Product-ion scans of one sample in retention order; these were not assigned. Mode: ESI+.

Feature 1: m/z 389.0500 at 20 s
[84.081, 2] / [97.992, 5] / [98.976, 12] / [109.991, 7] / [116.002, 4] / [116.986, 4] / [128.002, 4] / [170.013, 43] / [188.023, 100] / [206.034, 21] / [211.039, 3] / [232.013, 15] / [250.025, 7] / [301.069, 2] / [327.051, 2] / [371.040, 5] / [389.052, 5]

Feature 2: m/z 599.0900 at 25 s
[192.895, 3] / [216.979, 73] / [308.814, 3] / [331.011, 5] / [333.337, 3] / [335.006, 100] / [336.007, 5] / [431.019, 4] / [456.124, 3] / [467.047, 13]

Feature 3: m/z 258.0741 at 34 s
[104.107, 100] / [125.000, 19] / [128.002, 38] / [140.068, 20] / [146.013, 52] / [155.997, 5] / [164.023, 39] / [174.007, 7] / [184.076, 6] / [200.060, 18] / [218.070, 43] / [228.055, 18] / [236.082, 7]

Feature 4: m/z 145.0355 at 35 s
[62.929, 3] / [72.081, 13] / [84.960, 9] / [97.008, 5] / [103.956, 2] / [104.009, 4] / [112.112, 3] / [121.966, 19] / [122.019, 100]

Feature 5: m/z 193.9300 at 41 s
[58.066, 31] / [84.960, 3] / [107.049, 4] / [135.044, 100] / [170.914, 17] / [188.925, 34] / [193.930, 25]

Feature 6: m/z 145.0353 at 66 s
[62.930, 3] / [72.081, 3] / [84.960, 11] / [97.008, 5] / [104.009, 4] / [121.966, 12] / [122.019, 100]

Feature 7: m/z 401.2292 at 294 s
[57.966, 5] / [147.053, 5] / [204.878, 6] / [232.929, 12] / [401.230, 100]

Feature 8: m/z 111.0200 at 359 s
[70.942, 11] / [72.937, 2] / [77.999, 9] / [78.999, 4] / [87.004, 45] / [88.004, 100] / [88.953, 4] / [89.002, 21] / [96.009, 3] / [97.010, 31] / [98.007, 8]

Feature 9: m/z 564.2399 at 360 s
[56.965, 4] / [77.069, 2] / [78.971, 2] / [86.097, 3] / [104.107, 3] / [136.931, 12] / [154.942, 15] / [172.952, 15] / [192.958, 4] / [197.985, 3] / [210.967, 20] / [228.980, 10] / [255.041, 3] / [333.078, 3] / [367.195, 45] / [503.187, 100] / [504.193, 12]

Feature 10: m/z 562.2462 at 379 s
[154.942, 9] / [172.953, 9] / [184.074, 8] / [192.958, 7] / [210.968, 28] / [228.979, 6] / [339.289, 8] / [414.456, 5] / [457.205, 24] / [475.214, 100] / [476.218, 6] / [532.237, 7] / [538.787, 5]

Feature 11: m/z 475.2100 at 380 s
[136.931, 28] / [154.942, 43] / [172.952, 35] / [192.957, 7] / [210.968, 37] / [228.978, 28] / [287.861, 3] / [290.957, 3] / [321.210, 22] / [339.220, 13] / [400.929, 4] / [457.205, 34] / [475.213, 100]

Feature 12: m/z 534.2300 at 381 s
[50.075, 5] / [88.995, 6] / [104.107, 8] / [145.090, 8] / [195.946, 11] / [208.930, 11] / [213.957, 100] / [226.941, 34] / [269.983, 53] / [389.249, 9] / [392.216, 8] / [471.161, 8] / [473.174, 57] / [477.217, 8] / [491.186, 41]

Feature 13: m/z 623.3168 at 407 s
[86.097, 15] / [176.993, 5] / [184.073, 100] / [223.008, 4] / [265.009, 6] / [274.944, 4] / [283.020, 19] / [285.962, 19] / [341.306, 20] / [443.253, 7] / [601.982, 5]

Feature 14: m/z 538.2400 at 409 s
[109.854, 6] / [185.812, 6] / [213.941, 30] / [215.957, 45] / [269.967, 12] / [271.983, 100] / [329.863, 8] / [402.332, 7]

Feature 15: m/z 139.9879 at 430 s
[57.935, 18] / [67.935, 2] / [74.097, 3] / [98.961, 11] / [116.972, 100] / [139.988, 5]

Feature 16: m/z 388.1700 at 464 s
[132.996, 10] / [142.980, 42] / [144.996, 27] / [159.011, 12] / [168.996, 13] / [171.012, 13] / [172.991, 31] / [176.986, 46] / [187.007, 19] / [188.986, 10] / [191.001, 100] / [192.004, 12] / [192.998, 24] / [199.007, 9] / [205.017, 10] / [211.006, 25] / [213.022, 22] / [217.015, 9] / [217.034, 12] / [225.022, 11] / [239.038, 13] / [388.165, 62]

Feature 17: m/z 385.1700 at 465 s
[131.000, 9] / [140.984, 30] / [143.000, 16] / [155.000, 7] / [157.016, 7] / [167.001, 15] / [169.016, 7] / [170.995, 24] / [174.990, 36] / [181.017, 8] / [183.032, 8] / [185.011, 15] / [186.991, 14] / [189.006, 83] / [191.000, 8] / [201.006, 8] / [203.021, 7] / [209.012, 9] / [211.027, 27] / [215.021, 15] / [223.027, 14] / [385.167, 100]

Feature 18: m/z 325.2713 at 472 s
[233.900, 15] / [238.880, 4] / [243.885, 5] / [256.912, 3] / [261.895, 19] / [325.271, 100]

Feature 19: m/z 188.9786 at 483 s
[52.001, 17] / [56.965, 23] / [148.087, 43] / [156.970, 46] / [172.087, 100]

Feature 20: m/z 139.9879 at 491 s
[57.935, 17] / [74.097, 3] / [98.961, 10] / [116.972, 100] / [139.988, 5]

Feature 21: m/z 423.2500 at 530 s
[116.972, 33] / [116.985, 27] / [131.000, 20] / [145.016, 22] / [157.016, 24] / [158.995, 43] / [170.995, 19] / [173.011, 70] / [174.990, 63] / [177.006, 54] / [181.052, 24] / [185.011, 33] / [187.027, 31] / [189.006, 95] / [191.022, 19] / [195.068, 19] / [199.027, 28] / [203.022, 33] / [213.042, 11] / [341.198, 65] / [359.209, 100] / [377.221, 36]

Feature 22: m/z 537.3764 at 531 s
[90.128, 7] / [109.102, 7] / [152.171, 6] / [191.094, 6] / [199.241, 6] / [281.294, 25] / [282.280, 100] / [299.305, 13] / [306.042, 6] / [537.378, 65]

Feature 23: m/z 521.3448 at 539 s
[57.070, 4] / [65.938, 3] / [90.039, 4] / [162.999, 4] / [167.839, 5] / [181.047, 14] / [473.924, 4] / [521.344, 100]

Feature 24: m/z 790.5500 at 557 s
[57.070, 3] / [81.070, 4] / [86.097, 10] / [95.086, 4] / [120.966, 11] / [125.000, 3] / [164.009, 9] / [184.074, 100] / [185.077, 18] / [388.404, 2] / [449.033, 2]

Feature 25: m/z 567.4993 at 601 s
[57.034, 3] / [81.070, 4] / [82.065, 5] / [85.102, 3] / [107.147, 3] / [118.973, 3] / [181.029, 3] / [252.269, 8] / [264.268, 100] / [265.271, 28] / [282.277, 33] / [283.281, 26] / [284.289, 4] / [310.310, 18] / [311.313, 26] / [313.272, 3] / [328.338, 7]

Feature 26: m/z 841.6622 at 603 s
[114.066, 84] / [252.270, 4] / [264.269, 100] / [265.272, 11] / [282.280, 10] / [321.194, 2] / [391.451, 2] / [502.359, 2] / [532.536, 3] / [548.535, 9] / [777.028, 2] / [825.872, 3]

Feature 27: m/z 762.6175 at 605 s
[82.066, 3] / [86.097, 7] / [184.074, 100] / [252.267, 4] / [262.253, 34] / [263.257, 3] / [264.268, 88] / [265.272, 4] / [282.279, 7] / [394.096, 2] / [528.273, 2]

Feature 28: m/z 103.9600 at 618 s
[60.081, 22] / [62.929, 100] / [82.101, 5]

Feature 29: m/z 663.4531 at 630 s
[57.070, 38] / [60.005, 4] / [87.956, 5] / [102.070, 5] / [327.078, 34] / [340.744, 6] / [383.141, 56] / [395.844, 5] / [439.202, 79] / [440.201, 8] / [466.318, 6] / [495.266, 100] / [496.270, 12] / [551.331, 44] / [607.390, 13]

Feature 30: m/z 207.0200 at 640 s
[84.946, 2] / [115.964, 100] / [133.975, 18] / [156.991, 3] / [165.991, 4] / [184.001, 10]

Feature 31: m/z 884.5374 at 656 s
[87.977, 28] / [173.989, 100] / [215.999, 46] / [325.744, 6] / [470.539, 6] / [641.852, 6]

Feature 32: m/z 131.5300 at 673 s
[62.930, 27] / [78.999, 3] / [88.004, 100] / [89.002, 28] / [97.010, 42] / [98.007, 11] / [115.964, 22] / [116.972, 9] / [117.959, 2] / [121.966, 23]

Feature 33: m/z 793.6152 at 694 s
[52.045, 2] / [73.093, 2] / [95.085, 3] / [98.972, 2] / [98.978, 3] / [112.851, 2] / [203.053, 3] / [252.268, 5] / [262.253, 4] / [264.269, 100] / [264.296, 5] / [265.271, 22] / [278.797, 2] / [282.280, 4] / [520.309, 3] / [606.800, 3] / [793.619, 17]

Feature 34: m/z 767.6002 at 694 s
[56.050, 4] / [57.070, 5] / [98.916, 4] / [109.125, 5] / [123.921, 4] / [187.128, 4] / [252.268, 9] / [264.269, 100] / [265.272, 26] / [278.225, 5] / [282.280, 6] / [307.121, 5] / [468.867, 5] / [490.443, 5] / [536.750, 5] / [767.603, 27]

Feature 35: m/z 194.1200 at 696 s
[52.967, 5] / [58.066, 11] / [96.015, 5] / [99.856, 6] / [135.044, 65] / [166.908, 6] / [194.116, 100]

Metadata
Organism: Mus musculus
Acquired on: Q Exactive
Preparation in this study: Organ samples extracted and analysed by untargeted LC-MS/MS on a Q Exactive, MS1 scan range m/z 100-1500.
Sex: female
Project: ABX 3D Mouse Plates 22-28
